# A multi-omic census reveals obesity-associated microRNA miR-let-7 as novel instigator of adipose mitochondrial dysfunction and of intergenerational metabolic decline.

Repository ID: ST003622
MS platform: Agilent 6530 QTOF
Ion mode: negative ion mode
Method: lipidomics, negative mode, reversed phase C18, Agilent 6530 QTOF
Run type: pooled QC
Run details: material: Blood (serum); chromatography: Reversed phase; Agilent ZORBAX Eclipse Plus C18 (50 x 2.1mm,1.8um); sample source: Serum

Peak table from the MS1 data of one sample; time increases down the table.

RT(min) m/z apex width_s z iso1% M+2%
7.08 802.574 4.6e3 6 1 60 -
7.10 778.575 5.3e3 6 1 56 -
7.11 756.590 3.0e3 8 1 51 -
7.13 804.590 5.8e3 7 1 60 -
7.14 680.616 3.1e3 16 - - -
7.15 780.591 8.2e3 7 1 49 -
7.18 652.588 1.1e4 7 1 46 25
7.18 628.543 3.3e3 6 1 46 41
7.21 1175.776 6.6e3 8 1 79 36
7.28 678.603 1.5e4 6 - - -
7.28 654.565 4.1e3 6 - - -
7.29 732.577 2.9e3 7 1 47 -
7.29 955.707 2.9e3 7 - - -
7.30 873.705 1.0e4 7 1 58 19
7.30 681.587 2.5e3 5 - - -
7.30 679.607 6.8e3 6 - - -
7.31 856.687 8.8e3 7 1 54 19
7.32 910.662 3.7e3 7 1 54 -
7.32 938.691 2.7e3 6 1 57 26
7.32 796.666 1.1e4 6 1 54 -
7.33 832.643 3.7e3 6 - - -
7.34 828.692 4.7e3 6 1 59 -
7.35 201.032 2.9e3 5 - - -
7.41 654.572 3.6e3 7 - - -
7.46 674.585 4.5e3 6 - - -
7.47 698.629 1.1e4 6 1 49 -
7.47 680.595 2.3e3 2 - - -
7.48 638.608 6.7e3 6 1 45 -
7.48 676.584 2.5e3 5 - - -
7.48 752.601 5.1e3 6 1 52 -
7.50 668.617 2.5e3 9 - - -
7.50 704.618 9.0e3 6 1 53 18
7.50 680.586 3.2e3 6 - - -
7.51 758.605 3.2e3 6 - - -
7.52 701.606 3.2e3 11 - - -
7.54 666.605 6.5e3 7 1 51 -
7.55 724.644 9.6e3 7 1 56 -
7.56 664.623 6.3e3 6 1 49 -
7.56 700.608 3.9e3 8 - - -
7.56 778.617 5.2e3 6 1 51 20
7.56 727.623 2.5e3 6 - - -
7.56 702.604 2.4e3 9 - - -
7.59 201.033 2.9e3 18 - - -
7.62 692.618 4.9e3 7 1 54 -
7.63 925.679 3.5e3 7 - - -
7.63 810.682 1.9e4 7 1 54 17
7.63 846.658 6.8e3 8 - - -
7.64 870.703 1.5e4 7 1 58 20
7.64 900.714 2.3e3 7 - - -
7.65 924.675 6.6e3 7 - - -
7.65 952.706 4.7e3 7 1 60 -
7.65 970.665 2.3e3 7 - - -
7.65 847.662 4.1e3 8 1 84 38
7.66 873.683 3.8e3 7 1 59 22
7.73 143.992 2.8e3 52 - - -
7.79 766.617 2.6e3 6 - - -
7.81 688.601 2.9e3 5 - - -
7.81 712.645 8.4e3 6 1 47 17
7.81 652.624 5.2e3 6 1 55 16
7.83 529.462 1.5e5 8 1 38 8
7.84 201.033 3.2e3 33 - - -
7.85 620.598 1.4e4 6 1 46 11
7.85 666.603 4.2e3 6 1 52 -
7.86 680.619 1.1e5 6 1 45 14
7.86 656.574 2.4e4 6 1 47 43
7.86 659.575 4.0e3 6 - - -
7.86 681.829 2.5e3 3 - - -
7.87 734.591 7.2e3 6 1 53 -
7.89 711.629 2.5e3 9 - - -
7.92 710.623 5.7e3 10 - - -
7.93 682.599 2.0e4 6 1 64 46
7.93 706.635 6.7e4 6 1 48 13
7.93 646.613 9.3e3 6 1 50 14
7.94 709.616 8.5e3 6 - - -
7.95 760.606 7.5e3 7 1 47 17
7.95 736.643 3.5e3 7 - - -
8.03 527.446 2.0e4 7 - - -
8.05 528.450 7.6e3 7 - - -
8.06 683.628 3.5e3 5 - - -
8.08 682.627 7.3e3 5 - - -
8.12 780.633 4.3e3 6 - - -
8.12 726.660 9.7e3 7 1 50 -
8.12 666.639 6.6e3 7 - - -
8.13 781.636 2.3e3 7 - - -
8.14 702.616 4.0e3 7 1 48 -
8.14 729.638 2.3e3 7 - - -
8.15 156.992 4.1e3 151 - - -
8.15 667.642 3.4e3 6 - - -
8.15 709.646 2.4e3 6 - - -
8.17 696.645 3.7e3 11 - - -
8.17 671.593 2.8e3 6 - - -
8.18 670.590 6.2e3 7 - - -
8.19 697.621 3.3e3 6 1 54 -
8.19 634.613 2.9e3 7 1 57 17
8.19 748.607 2.9e3 7 1 63 -
8.19 694.635 2.0e4 7 1 50 -
8.19 672.589 2.9e3 7 - - -
8.27 980.260 2.5e3 2 - - -
8.30 218.007 2.7e3 69 - - -
8.42 711.659 2.7e3 5 - - -
8.49 649.632 3.1e3 7 1 26 -
8.49 711.631 7.1e3 6 1 50 -
8.50 708.650 4.4e4 7 1 50 -
8.50 684.605 1.3e4 7 1 50 43
8.50 648.629 6.4e3 7 - - -
8.50 738.663 2.6e3 7 1 63 -
8.51 762.622 5.6e3 7 1 52 -
8.51 687.607 2.3e3 7 - - -
8.60 239.095 3.2e3 105 - - -
8.66 201.033 3.3e3 97 - - -
8.95 224.025 2.6e3 100 - - -
8.96 738.697 3.0e3 8 1 59 -
8.96 119.125 2.4e3 58 - - -
9.35 218.007 2.5e3 230 - - -
9.58 388.030 2.6e3 63 - - -
9.91 59.077 2.3e3 23 - - -
10.04 201.033 3.4e3 14 - - -
10.34 156.991 4.6e3 116 - - -
10.41 201.033 3.6e3 37 - - -
10.41 119.125 2.9e3 98 - - -
10.53 59.077 2.3e3 24 - - -
10.86 141.113 1.7e4 1 - - -
11.00 305.215 2.3e3 5 - - -
11.02 141.113 1.7e4 2 - - -
11.13 59.077 2.3e3 16 - - -
11.15 156.990 4.3e3 143 - - -
11.16 253.217 2.4e3 39 - - -
11.17 305.218 2.9e3 2 - - -
11.18 305.215 3.0e3 57 - - -
11.18 293.178 2.9e3 63 - - -
11.20 283.264 3.4e3 43 - - -
11.20 285.182 2.6e3 84 - - -
11.24 269.089 2.3e3 9 - - -
11.26 201.034 3.9e3 46 - - -
11.27 277.184 2.3e3 34 - - -
11.32 265.148 2.6e3 44 - - -
11.39 455.013 2.9e3 203 - - -
11.75 119.126 3.4e3 65 - - -
11.82 280.979 2.7e3 76 - - -
12.09 305.215 2.4e3 15 - - -
12.14 224.025 3.4e3 45 - - -
12.16 201.035 4.5e3 116 - - -
12.21 119.124 3.4e3 1 - - -
12.22 119.126 2.7e3 17 - - -
12.25 224.025 3.3e3 13 - - -
12.35 269.089 2.4e3 56 - - -
12.44 403.004 2.3e3 62 - - -
12.44 223.141 2.3e3 17 - - -
12.52 269.089 2.4e3 9 - - -
12.69 305.215 2.4e3 11 - - -
12.81 283.262 2.3e3 3 1 25 -
12.91 305.215 2.5e3 8 - - -
12.92 119.125 2.6e3 27 - - -
13.00 305.213 2.3e3 2 - - -
13.03 119.125 2.3e3 11 - - -
13.06 288.018 2.4e3 4 - - -
13.09 156.989 3.8e3 7 - - -
13.12 197.049 2.3e3 44 - - -
13.26 288.015 2.6e3 2 - - -
13.29 119.125 2.3e3 10 - - -
13.32 156.990 3.4e3 33 - - -
13.32 305.165 2.4e3 5 - - -
13.34 288.012 2.7e3 5 - - -
13.44 201.036 3.2e3 8 - - -
13.49 305.164 2.3e3 4 - - -
13.52 269.089 3.4e3 109 - - -
13.56 288.011 2.5e3 2 - - -
13.65 293.177 2.4e3 75 - - -
13.66 288.011 3.0e3 3 - - -
13.69 305.215 3.2e3 20 - - -
13.78 305.166 2.6e3 2 - - -
13.79 156.989 3.7e3 37 - - -
13.80 288.012 2.8e3 4 - - -
13.85 305.164 2.6e3 3 - - -
13.89 305.160 2.7e3 2 - - -
13.91 288.016 2.7e3 5 - - -
13.95 387.185 2.3e3 3 - - -
14.02 288.012 2.7e3 2 - - -
14.06 288.016 2.7e3 1 - - -
14.12 119.125 2.6e3 25 - - -
14.12 223.141 2.5e3 33 - - -
14.13 387.186 2.3e3 6 - - -
14.19 119.123 2.5e3 3 - - -
14.19 288.013 3.0e3 7 - - -
14.20 403.004 2.4e3 68 - - -
14.25 223.141 2.5e3 9 - - -
14.33 305.215 2.7e3 13 - - -
14.36 288.016 2.9e3 2 - - -
14.37 119.125 2.4e3 4 - - -
14.42 223.141 2.7e3 5 - - -
14.43 156.990 3.4e3 10 - - -
